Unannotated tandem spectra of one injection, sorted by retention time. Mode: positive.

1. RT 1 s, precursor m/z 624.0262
weak: 393.9714,413.9787,415.9733,475.9940,477.9875,558.0145,624.0330 | medium: 540.0049 | very strong: 622.0289

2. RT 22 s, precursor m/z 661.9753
medium: 161.0232,164.9173,165.9276,240.9615,254.0431,282.8901,289.9403,291.9516,314.8986,316.9540,330.9561,333.9618,376.8698,384.9107,449.8109,458.8387,465.8551,472.7994,477.9863,518.6729,540.0037,540.0112,543.9353,558.0077,621.9013,622.1508,626.0305 | very strong: 622.0249

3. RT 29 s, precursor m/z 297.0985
medium: 51.0003,69.8937,123.0758,130.0310,131.0329,135.0005,150.0634,154.0455,161.0841,163.1197,172.0854,180.9785,188.1168,198.1283,200.9936,205.1421,209.0913,209.9956,210.0297,221.0899,233.0943,253.1316,257.0730,261.0449 | strong: 208.9909,297.0968 | very strong: 122.0722,198.9944

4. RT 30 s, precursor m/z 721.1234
medium: 102.1145,119.0661,164.9200,180.8923,276.9555,278.9446,291.9352,350.0239,373.2390,374.8042,375.8135,393.9683,406.8921,415.9712,434.9606,477.9770,506.8273,540.0184,549.8421,598.3726,605.7401,619.7487,620.5311,624.0530,634.7238 | strong: 100.1109,623.0385 | very strong: 622.0300

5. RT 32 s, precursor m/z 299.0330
weak: 136.9440,199.0894,210.2400,221.0021 | medium: 119.0682,122.0727,172.9446,181.0447,199.0417,201.0312,201.9927,210.9857,211.9886,280.1580 | strong: 199.9926,200.9925,208.9912,209.9886 | very strong: 198.9946

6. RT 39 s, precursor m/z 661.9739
medium: 129.0057,276.9387,321.1614,362.8322,393.9916,426.9109,432.8271,457.8345,477.9853,485.7644,493.1104,516.9268,517.2162,539.9863,540.0433,541.8417,558.0163,626.0461,643.9848,645.7572,646.5761 | very strong: 622.0256

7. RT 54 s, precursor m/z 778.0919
weak: 409.8853,438.8963,536.8586,623.7493,642.6984,689.7258,719.1262,737.6248 | medium: 130.1601,146.0876,158.0896,165.0145,290.9436,340.9351,405.8814,454.8693,455.9939,469.6615,469.7563,540.8467,576.2153,622.0222,644.0016,644.0804,659.6921 | very strong: 157.0853

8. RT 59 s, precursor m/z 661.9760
medium: 137.8922,207.0201,230.9374,248.9661,261.3016,339.8858,376.8430,422.9224,435.8895,447.2549,454.8227,455.9514,456.0023,471.8446,490.7859,516.8135,524.9917,527.0074,558.0081,558.9103,588.7031,601.0161,625.0312,626.3195,644.7669,659.9628 | strong: 413.9655 | very strong: 622.0262

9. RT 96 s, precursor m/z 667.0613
weak: 271.9348,278.8845,305.9163,324.8244,345.3148,395.9715,414.9575,456.0036,458.0047,478.9769,563.8669,574.8415,605.9548,607.7183,620.0402,621.7298,625.0182,625.8071,626.5685 | medium: 289.9304,393.9634,415.9731,453.8860,477.9975,539.9962,624.0355 | strong: 623.0281 | very strong: 622.0253

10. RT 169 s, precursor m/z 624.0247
weak: 393.9709,415.9734,455.9852,475.9935,477.9881,541.0037,558.0134,624.0306 | medium: 540.0056 | very strong: 622.0297

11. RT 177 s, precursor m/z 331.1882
medium: 105.0348,131.0580,132.0657,133.0735,145.0848,149.0809,149.9903,157.0762,158.0747,163.9868,165.8971,170.0775,171.0773,173.1147,188.1200,198.1283,200.1305,201.1571,212.9968,227.1248,236.1033,260.1492,271.9055,276.1651 | strong: 149.0601,184.0975,187.1313 | very strong: 199.1253

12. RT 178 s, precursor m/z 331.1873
medium: 89.8771,97.0683,105.0342,119.0618,131.0535,133.0764,149.0631,171.0905,184.0980,188.1256,197.1109,198.1088,199.1654,200.1326,201.1206,201.1544,213.9761,229.9265,248.9728,249.9496,250.1225,251.1614,255.8821,262.9795,272.9034,287.1678 | strong: 132.0700 | very strong: 199.1242

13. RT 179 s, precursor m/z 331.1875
medium: 66.9444,105.0318,123.1186,131.0590,132.0708,145.0784,149.0620,150.0639,159.1115,169.0676,169.1012,170.0775,184.1044,185.1102,191.8586,197.1053,200.1240,215.1149,228.9325,238.1305,243.1554,247.1218,261.1156,271.1422,274.9109 | strong: 187.1268,201.1290 | very strong: 199.1239

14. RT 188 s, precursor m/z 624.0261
weak: 393.9690,455.9844,475.9939,477.9890,558.0176 | medium: 540.0042 | very strong: 622.0294

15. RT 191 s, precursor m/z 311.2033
weak: 123.1031,163.1272,197.0633,214.7591,235.7399,236.0117,237.0331,237.7777,238.1100,276.9455,295.1278,309.0652 | medium: 133.1584,195.0753,210.1065,211.1005,212.1155,235.0989,237.1106,248.1097,250.1286,263.1328,264.1344,291.1313,294.1094 | strong: 221.0829,309.1352 | very strong: 236.1069

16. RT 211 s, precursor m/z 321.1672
medium: 83.0876,140.0774,187.0852,201.0078,209.1029,210.1048,211.1038,217.1380,221.0798,235.0972,236.1026,241.0979,247.0983,249.1131,258.1104,262.1321,274.1338,275.1165,287.1211,288.1247,291.2359,292.1648,302.1480,303.1609,303.2481,304.1803 | strong: 248.1039 | very strong: 291.1619

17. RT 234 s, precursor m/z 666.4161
medium: 133.0842,147.0990,148.0968,177.1107,186.9926,228.9806,240.9680,256.1524,259.9344,262.9793,265.1637,289.9103,329.9553,363.0143,406.0060,438.8426,450.9216,466.1779,479.8481,489.7913,504.9398,538.8468,590.7117,623.0288,649.4669,650.3947 | strong: 539.9980 | very strong: 622.0239

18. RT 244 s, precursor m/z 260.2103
medium: 75.1013,77.0893,91.0552,101.0642,101.0802,109.0611,116.0905,121.1145,128.1445,134.0830,154.9353,173.1148,177.0034,185.0724,199.1738,220.1782,243.1425,246.1541 | strong: 98.9738 | very strong: 133.0772

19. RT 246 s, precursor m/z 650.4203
weak: 177.1198,262.9827,289.9427,320.9373,339.9597,344.9864,357.9780,379.9574,404.4571,475.9837,499.7789,531.7894,555.7378,615.2670 | medium: 133.0851,202.9748,223.1150,225.1125,413.9743,468.8697,477.9932,488.5161,540.0055,540.9891,558.0081,623.0344,624.0419 | very strong: 622.0261

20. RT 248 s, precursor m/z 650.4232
medium: 134.0894,158.9710,179.9708,191.1342,242.7927,247.9352,321.1259,333.3557,337.1204,338.2208,343.8865,345.0823,350.9545,351.9573,384.7827,394.0037,463.8580,469.7827,477.9960,478.9896,483.0026,512.2854,525.7625,528.9865,530.8083,540.0088,623.0261 | very strong: 622.0276

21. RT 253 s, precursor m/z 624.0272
weak: 331.9554,351.9610,393.9719,413.9766,415.9745,455.9865,475.9926,541.0097,558.0162,624.0314 | medium: 477.9891,540.0054 | very strong: 622.0287

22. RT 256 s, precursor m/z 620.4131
medium: 245.9444,248.9801,267.9424,269.9380,274.9377,289.9435,290.9279,291.9395,331.9534,349.9642,351.9604,353.9619,413.9786,415.9732,456.9836,457.9811,478.9863,519.9988,540.0915,559.0156,602.0180 | strong: 393.9720,455.9857,475.9927,477.9897,541.0080,558.0165 | very strong: 540.0066

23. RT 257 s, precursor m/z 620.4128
weak: 125.9922,291.9390,349.9596,351.9605,353.9556,354.9322,391.9790,411.9809,414.9604,478.9868 | medium: 269.9400,274.9313,289.9488,329.9611,331.9543,352.9442,373.9674,393.9708,395.9642,413.9764,415.9735,455.9860,475.9935,541.0065,559.0204 | strong: 477.9906,558.0193 | very strong: 540.0058

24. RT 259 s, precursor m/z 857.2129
weak: 622.1274,623.0278 | medium: 220.1795 | strong: 622.0267 | very strong: 219.1761

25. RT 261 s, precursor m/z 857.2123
medium: 205.1478,219.0644,220.1773,220.2167,221.1827,263.1698,380.9504,400.8660,428.2477,440.8404,452.7986,477.4860,488.9646,526.8942,593.7366,603.8674,622.0309,624.8185,649.9083,674.7788,675.7554,720.8242,723.8384,736.8431,747.9991,758.2037,758.8961 | very strong: 219.1768

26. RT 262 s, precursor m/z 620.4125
weak: 309.9579,411.9858,433.9868,456.9867 | medium: 186.9685,269.9399,287.9508,289.9429,329.9575,331.9565,333.9469,349.9650,351.9658,353.9513,373.9631,395.9727,413.9783,415.9728,455.9879,457.9868,506.7514,541.0087,602.0206 | strong: 393.9719,475.9929,477.9882,558.0146 | very strong: 540.0057

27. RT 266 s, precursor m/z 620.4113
medium: 229.9236,287.9490,289.9457,290.9350,291.9438,311.9484,329.9566,331.9582,333.9454,349.9679,351.9648,352.9455,371.9657,395.9701,411.9760,415.9728,416.9617,457.9856,475.9949,476.9976,478.9731,541.0035 | strong: 393.9708,413.9791,455.9868,477.9897,558.0167 | very strong: 540.0069

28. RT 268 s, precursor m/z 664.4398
medium: 103.0763,133.0919,177.1277,254.9744,268.9981,278.8748,301.2187,306.9121,309.1457,331.9450,343.8644,344.9789,352.2783,388.9560,391.0529,412.8421,412.9835,461.9586,479.8003,482.8628,531.8947,540.9861,607.3807,624.0779,651.0592,662.8582 | strong: 623.0402 | very strong: 622.0264

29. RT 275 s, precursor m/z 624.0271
weak: 393.9683,413.9748,455.9856,475.9923,477.9890,558.0161,624.0361 | medium: 540.0045 | very strong: 622.0298

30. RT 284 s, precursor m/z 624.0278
weak: 331.9529,393.9731,415.9669,455.9856,475.9936,624.0350 | medium: 477.9881,540.0051,558.0146 | very strong: 622.0283

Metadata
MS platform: impact
Study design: Marine sea surface water and sea spray aerosol samples were collected over a period of weeks in a mesocosm-type study (CAICE). Surface water was extracted on C18 or carbon (CARB) solid-phase filters and compared with aerosol samples by LC-MS.
Sample: material: sea surface water; method: injection 20 uL; extract: carbon solid-phase filter
Title: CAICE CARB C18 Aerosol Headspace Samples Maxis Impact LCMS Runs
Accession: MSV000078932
